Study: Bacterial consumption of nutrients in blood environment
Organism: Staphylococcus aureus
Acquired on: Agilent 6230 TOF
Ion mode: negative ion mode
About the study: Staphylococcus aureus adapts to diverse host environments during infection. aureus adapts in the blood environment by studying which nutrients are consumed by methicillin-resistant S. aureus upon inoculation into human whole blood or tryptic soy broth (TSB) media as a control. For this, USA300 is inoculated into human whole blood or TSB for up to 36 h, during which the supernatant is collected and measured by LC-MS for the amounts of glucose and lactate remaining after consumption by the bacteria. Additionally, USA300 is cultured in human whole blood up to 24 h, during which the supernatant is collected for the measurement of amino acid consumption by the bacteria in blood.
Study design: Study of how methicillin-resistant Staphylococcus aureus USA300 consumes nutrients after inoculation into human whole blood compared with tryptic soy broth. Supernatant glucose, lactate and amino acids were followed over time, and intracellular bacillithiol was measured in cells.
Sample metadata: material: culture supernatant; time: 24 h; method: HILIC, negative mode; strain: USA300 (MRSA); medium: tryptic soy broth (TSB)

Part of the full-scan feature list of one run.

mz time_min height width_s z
552.273 4.94 7.2e4 10 -
379.172 4.94 5.3e4 11 -
525.247 4.95 7.9e5 5 1
265.128 4.95 1.4e5 4 -
229.151 4.95 1.4e5 7 -
490.266 4.95 8.3e4 5 -
818.323 4.95 8.2e4 5 -
380.178 4.95 6.7e4 6 -
603.265 4.95 5.9e4 6 -
376.189 4.95 5.7e4 7 -
328.044 4.97 2.7e5 7 1
134.866 4.97 1.7e5 9 -
132.867 4.97 1.6e5 9 -
588.183 4.97 6.4e4 8 -
136.862 4.97 5.6e4 9 -
669.396 4.99 1.5e5 10 1
466.088 4.99 1.1e5 5 1
372.212 4.99 1.1e5 9 1
633.325 5.00 3.8e5 18 1
358.197 5.00 2.6e5 17 1
251.027 5.00 2.1e5 7 1
173.011 5.00 2.1e5 7 1
137.034 5.00 2.0e5 8 1
281.091 5.00 1.6e5 9 1
183.040 5.00 1.1e5 8 -
749.354 5.00 1.1e5 16 1
352.163 5.00 1.1e5 16 1
394.170 5.00 5.9e4 61 -
415.217 5.00 5.6e4 7 -
346.074 5.00 5.2e4 6 -
328.116 5.02 4.8e5 15 -
553.231 5.02 2.9e5 6 1
388.172 5.02 2.3e5 11 -
330.114 5.02 1.6e5 13 1
420.129 5.02 1.0e5 7 -
378.167 5.02 9.8e4 8 -
299.047 5.02 9.6e4 6 1
406.135 5.02 8.4e4 12 -
200.030 5.02 7.8e4 6 -
223.084 5.02 7.4e4 8 -
